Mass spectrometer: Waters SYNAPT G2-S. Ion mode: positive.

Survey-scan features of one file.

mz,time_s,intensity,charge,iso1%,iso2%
702.5327,22,3.1e3,-,-,-
557.4109,22,3.1e3,2,72,-
788.6067,22,3.1e3,-,-,-
726.4456,22,3.1e3,1,72,72
513.3190,22,3.1e3,-,-,-
820.4968,22,3.1e3,-,-,-
683.4234,22,3.0e3,-,-,-
194.9351,22,3.0e3,-,-,-
746.5235,22,3.0e3,-,-,-
744.5795,22,3.0e3,-,-,-
186.8998,22,3.0e3,-,-,-
540.9007,22,3.0e3,2,59,-
614.4814,22,2.9e3,-,-,-
816.6379,22,2.9e3,1,60,-
579.3574,22,2.9e3,-,-,-
573.3563,22,2.8e3,-,-,-
533.3149,22,2.8e3,-,-,-
577.3419,22,2.8e3,-,-,-
368.4241,22,2.7e3,-,-,-
499.3119,22,2.6e3,-,-,-
506.3146,22,2.6e3,-,-,-
496.8735,22,2.6e3,-,-,-
570.4551,22,2.6e3,-,-,-
996.6010,22,2.6e3,-,-,-
535.3984,22,2.5e3,-,-,-
246.8615,22,2.5e3,-,-,-
746.5602,22,2.5e3,-,-,-
628.4957,22,2.5e3,-,-,-
445.2628,22,2.4e3,-,-,-
570.9124,22,2.3e3,-,-,-
513.3858,22,2.3e3,-,-,-
474.8618,22,2.3e3,-,-,-
964.5799,22,2.2e3,-,-,-
700.5541,22,2.2e3,-,-,-
401.2354,22,2.2e3,-,-,-
527.9019,22,2.1e3,-,-,-
904.6902,22,2.1e3,-,-,-
505.3095,22,2.1e3,-,-,-
621.3675,22,2.1e3,-,-,-
832.6323,22,2.1e3,-,-,-
461.3590,22,2.0e3,-,-,-
672.9789,22,1.9e3,-,-,-
711.5007,22,1.9e3,2,104,-
504.8712,22,1.9e3,-,-,-
730.5639,22,1.8e3,-,-,-
372.2423,23,6.9e4,1,26,4
453.1661,23,3.0e4,1,25,14
228.2683,23,2.9e4,1,15,-
259.1798,23,2.7e4,1,19,-
324.2424,23,2.5e4,1,25,-
256.2991,23,2.5e4,1,20,-
752.5854,23,2.2e4,1,40,14
708.5595,23,2.2e4,1,40,13
358.2268,23,2.0e4,1,26,-
288.2888,23,2.0e4,1,20,-
269.0986,23,1.9e4,1,24,-
796.6114,23,1.7e4,1,46,13
415.2101,23,1.7e4,1,30,-
664.5332,23,1.7e4,1,40,10
123.0552,23,1.6e4,-,-,-
244.2629,23,1.4e4,1,16,-
309.2778,23,1.3e4,1,26,-
616.4592,23,1.1e4,1,32,-
840.6377,23,1.1e4,1,55,21
358.9787,23,1.1e4,1,22,61
281.1617,23,1.0e4,1,19,-
316.3198,23,1.0e4,1,26,-
570.4194,23,1.0e4,-,-,-
284.3307,23,1.0e4,-,-,-
572.4333,23,1.0e4,1,30,-
415.2521,23,9.9e3,1,25,-
530.2320,23,9.6e3,1,48,-
608.3865,23,8.9e3,-,-,-
520.3312,23,8.8e3,-,-,-
704.5119,23,8.8e3,1,36,-
371.2265,23,8.7e3,-,-,-
133.0859,23,8.6e3,-,-,-
614.4454,23,8.5e3,-,-,-
476.3049,23,8.5e3,1,38,-
637.4663,23,8.2e3,2,67,-
526.3929,23,8.1e3,-,-,-
119.0856,23,7.7e3,-,-,-
564.3570,23,7.6e3,-,-,-
445.3662,23,7.5e3,1,34,-
323.2246,23,7.4e3,-,-,-
528.4081,23,7.3e3,1,41,-
272.2942,23,7.2e3,-,-,-
459.2784,23,7.0e3,-,-,-
884.6636,23,6.8e3,1,54,-
503.3042,23,6.8e3,1,40,-
295.1939,23,6.7e3,-,-,-
658.4716,23,6.6e3,-,-,-
327.2005,23,6.4e3,-,-,-
547.3293,23,6.3e3,-,-,-
427.3558,23,6.2e3,1,40,-
892.5374,23,6.1e3,1,54,-
432.2789,23,6.0e3,-,-,-
296.2108,23,5.6e3,-,-,-
652.4098,23,5.6e3,1,62,-
609.3815,23,5.3e3,-,-,-
332.3302,23,5.3e3,-,-,-
788.4752,23,5.2e3,1,49,-
716.4347,23,5.2e3,1,35,-
484.3819,23,5.1e3,-,-,-
936.5640,23,4.9e3,1,63,-
381.2966,23,4.7e3,-,-,-
325.2266,23,4.5e3,-,-,-
415.0408,23,4.3e3,-,-,-
130.1590,23,4.2e3,-,-,-
876.5274,23,4.2e3,1,61,-
700.4234,23,4.1e3,-,-,-
429.3711,23,4.1e3,-,-,-
928.6905,23,4.0e3,1,53,-
245.1643,23,4.0e3,-,-,-
839.2857,23,3.9e3,-,-,-
634.4500,23,3.9e3,1,53,-
656.3966,23,3.8e3,-,-,-
311.1661,23,3.8e3,-,-,-
339.1973,23,3.8e3,-,-,-
388.2520,23,3.8e3,-,-,-
590.4238,23,3.8e3,1,53,-
437.1723,23,3.7e3,-,-,-
380.2234,23,3.7e3,-,-,-
696.4341,23,3.7e3,-,-,-
725.5174,23,3.7e3,2,71,-
505.1818,23,3.7e3,-,-,-
395.2053,23,3.7e3,-,-,-
443.2966,23,3.6e3,-,-,-
81.0700,23,3.6e3,-,-,-
980.5902,23,3.6e3,1,63,-
689.4904,23,3.5e3,-,-,-
321.3141,23,3.5e3,-,-,-
546.3987,23,3.3e3,-,-,-
217.1042,23,3.3e3,-,-,-
908.5473,23,3.3e3,1,64,-
535.3318,23,3.3e3,-,-,-
283.1737,23,3.2e3,-,-,-
766.5287,23,3.2e3,-,-,-
792.5636,23,3.2e3,1,68,-
612.3698,23,3.2e3,-,-,-
740.4611,23,3.2e3,-,-,-
352.1927,23,3.1e3,-,-,-
518.8873,23,3.1e3,2,80,-
860.6636,23,3.1e3,-,-,-
562.9131,23,3.1e3,2,80,-
443.3498,23,3.0e3,-,-,-
440.2115,23,3.0e3,-,-,-
621.2745,23,3.0e3,-,-,-
557.3452,23,3.0e3,-,-,-
772.6113,23,3.0e3,-,-,-
409.1821,23,3.0e3,-,-,-
864.5225,23,2.9e3,1,74,-
443.2659,23,2.9e3,-,-,-
658.5069,23,2.9e3,-,-,-
98.9614,23,2.9e3,-,-,-
631.3906,23,2.9e3,-,-,-
823.3118,23,2.8e3,-,-,-
417.0389,23,2.8e3,-,-,-
489.2074,23,2.8e3,-,-,-
770.4714,23,2.8e3,-,-,-
311.2926,23,2.8e3,-,-,-
344.2116,23,2.7e3,-,-,-
597.4151,23,2.7e3,-,-,-
1024.6160,23,2.7e3,-,-,-
606.9396,23,2.6e3,2,65,-
776.4688,23,2.5e3,-,-,-
266.1717,23,2.5e3,-,-,-
430.3869,23,2.5e3,-,-,-
617.3819,23,2.4e3,-,-,-
948.7153,23,2.4e3,-,-,-
553.3907,23,2.4e3,-,-,-
399.2703,23,2.4e3,-,-,-
772.4679,23,2.4e3,-,-,-
440.3572,23,2.4e3,-,-,-
784.4874,23,2.4e3,-,-,-
509.3663,23,2.4e3,-,-,-
400.1668,23,2.3e3,-,-,-
528.2156,23,2.3e3,-,-,-
728.5846,23,2.3e3,-,-,-
628.3823,23,2.3e3,-,-,-
623.3830,23,2.3e3,-,-,-
467.2454,23,2.3e3,-,-,-
599.3217,23,2.2e3,-,-,-
555.2964,23,2.2e3,-,-,-
321.1299,23,2.2e3,-,-,-
106.0288,23,2.2e3,-,-,-
265.1633,23,2.2e3,-,-,-
828.6013,23,2.2e3,-,-,-
549.3376,23,2.2e3,-,-,-
665.3923,23,2.1e3,-,-,-
595.9169,23,2.1e3,-,-,-
656.5284,23,2.0e3,-,-,-
790.5848,23,2.0e3,-,-,-
511.2703,23,2.0e3,-,-,-
431.3508,23,2.0e3,-,-,-
684.5591,23,2.0e3,-,-,-
876.6579,23,1.9e3,-,-,-
297.2160,23,1.9e3,-,-,-
686.5386,23,1.9e3,-,-,-
325.2724,23,1.9e3,-,-,-
784.5742,23,1.9e3,-,-,-
628.9528,23,1.9e3,2,120,-
467.3548,23,1.9e3,-,-,-
1040.6261,23,1.9e3,-,-,-
310.3096,23,1.8e3,-,-,-
441.3188,23,1.8e3,-,-,-
335.1668,23,1.8e3,-,-,-
601.3719,23,1.8e3,-,-,-
180.1741,23,1.8e3,-,-,-
814.4988,23,1.8e3,-,-,-
972.7153,23,1.8e3,-,-,-
836.5909,23,1.8e3,-,-,-
397.3450,23,1.8e3,-,-,-
402.3558,23,1.7e3,-,-,-
338.3409,24,3.1e4,1,24,-
227.2002,24,2.5e4,1,19,-
437.1916,24,1.7e4,1,30,48
341.3042,24,1.7e4,1,28,-
701.4074,24,1.5e4,1,47,21
261.1302,24,1.1e4,-,-,-
313.2729,24,9.0e3,1,22,-
305.1560,24,7.6e3,-,-,-
271.2626,24,6.5e3,-,-,-
411.3608,24,6.0e3,1,35,-
349.1822,24,5.9e3,-,-,-
97.9688,24,5.4e3,-,-,-
647.4103,24,5.2e3,-,-,-
437.2342,24,5.0e3,-,-,-
393.2089,24,4.9e3,-,-,-
516.2413,24,4.8e3,1,47,-
591.3559,24,4.8e3,1,44,-
481.2606,24,4.4e3,-,-,-
487.3226,24,3.9e3,-,-,-
332.1917,24,3.8e3,-,-,-
525.2862,24,3.7e3,-,-,-
729.4889,24,3.7e3,-,-,-
580.3128,24,3.6e3,-,-,-
685.4653,24,3.5e3,-,-,-
569.3122,24,3.5e3,-,-,-
575.3747,24,3.4e3,-,-,-
773.5144,24,3.0e3,-,-,-
641.4410,24,2.8e3,-,-,-
636.3811,24,2.8e3,-,-,-
613.3382,24,2.8e3,-,-,-
679.4072,24,2.8e3,-,-,-
584.4732,24,2.6e3,-,-,-
540.4593,24,2.4e3,-,-,-
661.9568,24,2.4e3,2,95,-
285.0935,24,2.4e3,-,-,-
436.1614,24,2.3e3,-,-,-
599.4314,24,2.3e3,-,-,-
413.3753,24,2.3e3,-,-,-
173.1323,24,2.2e3,-,-,-
577.1320,24,2.2e3,-,-,-
608.3438,24,2.2e3,-,-,-
731.4008,24,2.2e3,-,-,-
672.5223,24,2.2e3,-,-,-
551.8906,24,2.2e3,-,-,-
573.9049,24,2.2e3,-,-,-
524.2496,24,2.2e3,-,-,-
497.2340,24,2.2e3,-,-,-
353.2657,24,2.1e3,-,-,-
226.1798,24,2.1e3,-,-,-
593.3635,24,2.1e3,-,-,-
137.1323,24,2.1e3,-,-,-
409.3443,24,2.1e3,-,-,-
576.4822,24,2.0e3,-,-,-
640.4462,24,2.0e3,-,-,-
543.3835,24,1.9e3,-,-,-
555.4080,24,1.9e3,-,-,-
139.9878,24,1.9e3,-,-,-
687.3752,24,1.9e3,-,-,-
95.0856,24,1.8e3,-,-,-
716.5475,24,1.7e3,-,-,-
511.3808,24,1.7e3,-,-,-
179.0639,24,1.4e3,-,-,-
625.4626,25,1.1e4,1,38,-
669.4889,25,8.6e3,1,55,-
299.2938,25,7.2e3,-,-,-
581.4371,25,6.8e3,1,40,-
713.5149,25,6.5e3,1,60,-
757.5406,25,4.9e3,1,69,-
250.1772,25,3.9e3,-,-,-
801.5669,25,3.8e3,1,73,-
531.3487,25,3.7e3,-,-,-
635.3801,25,3.5e3,-,-,-
408.1281,25,3.2e3,-,-,-
617.9295,25,2.8e3,2,77,-
395.3658,25,2.7e3,-,-,-
537.4102,25,2.5e3,-,-,-
351.1297,25,2.3e3,-,-,-
284.2940,25,2.3e3,-,-,-
351.2014,25,2.1e3,-,-,-
637.3048,25,1.8e3,-,-,-
101.9500,25,1.7e3,-,-,-
312.3251,25,1.5e3,-,-,-
663.4514,26,3.4e4,1,44,14
392.1553,26,7.8e3,1,26,-
607.3888,26,6.9e3,-,-,-
551.3261,26,3.3e3,-,-,-
378.1401,26,3.0e3,-,-,-
371.7159,26,2.9e3,-,-,-
357.1458,26,2.2e3,-,-,-
495.2636,26,2.1e3,-,-,-
265.2520,26,2.0e3,-,-,-
568.4913,26,1.8e3,-,-,-
550.6265,26,1.6e3,-,-,-
685.4334,27,9.7e3,1,55,-
397.3813,27,3.6e3,-,-,-
420.1865,27,3.4e3,-,-,-
369.3493,27,1.7e3,-,-,-
394.1120,27,1.5e3,-,-,-
379.1594,27,1.4e3,-,-,-
247.2415,27,1.3e3,-,-,-
406.1711,28,7.3e3,-,-,-
371.1615,28,2.0e3,-,-,-
615.4988,28,1.9e3,-,-,-
424.1788,28,1.3e3,-,-,-
637.4787,31,1.8e3,-,-,-
433.1315,31,5.9e2,-,-,-
654.4585,32,8.2e2,-,-,-
616.5021,32,7.2e2,-,-,-
293.1078,32,5.4e2,-,-,-
355.0695,32,4.8e2,-,-,-
476.1644,32,3.5e2,-,-,-
638.6089,33,7.3e2,-,-,-
302.0770,33,4.8e2,-,-,-
250.1170,33,4.5e2,-,-,-
638.4855,34,6.9e2,-,-,-
130.0075,34,5.9e2,-,-,-
121.0761,34,5.4e2,-,-,-
415.2707,34,4.8e2,-,-,-
82.0651,34,4.3e2,-,-,-
183.1934,34,4.2e2,-,-,-
192.0377,34,3.8e2,-,-,-
202.1078,35,8.0e2,-,-,-
603.5201,35,6.3e2,-,-,-
148.9955,35,3.8e2,-,-,-
142.0976,35,3.3e2,-,-,-
653.4544,36,1.6e3,-,-,-
220.1120,36,7.7e2,-,-,-
110.0823,36,5.9e2,-,-,-
149.0132,36,5.3e2,-,-,-
140.9170,36,4.6e2,-,-,-
455.3349,36,3.9e2,-,-,-
469.3509,37,4.9e2,-,-,-
169.0881,37,4.2e2,-,-,-
88.0141,37,4.1e2,-,-,-
761.5692,37,3.4e2,-,-,-
611.2438,37,3.3e2,-,-,-
171.1014,37,3.3e2,-,-,-
194.1042,38,4.2e2,-,-,-
125.0904,38,3.9e2,-,-,-
683.5983,40,6.0e2,-,-,-
193.9292,40,4.5e2,-,-,-
803.6504,40,4.3e2,-,-,-
209.1541,40,4.2e2,-,-,-
193.1263,41,5.3e2,-,-,-
226.8728,42,4.5e2,-,-,-
391.2847,42,4.4e2,-,-,-
173.9296,42,3.4e2,-,-,-
180.1121,43,6.6e2,-,-,-
80.9456,43,5.2e2,-,-,-
233.0813,43,5.2e2,-,-,-
818.3510,44,5.9e2,-,-,-
635.4988,46,4.0e2,-,-,-
204.8892,46,3.8e2,-,-,-
164.1285,46,3.3e2,-,-,-
154.9902,46,3.2e2,-,-,-
457.2894,47,6.6e2,-,-,-
232.1543,48,3.7e2,-,-,-
184.8849,50,7.4e2,-,-,-
218.9280,50,5.9e2,-,-,-
169.0871,50,4.2e2,-,-,-
871.7107,50,3.0e2,-,-,-
263.1593,51,3.1e2,-,-,-
194.1026,51,3.1e2,-,-,-
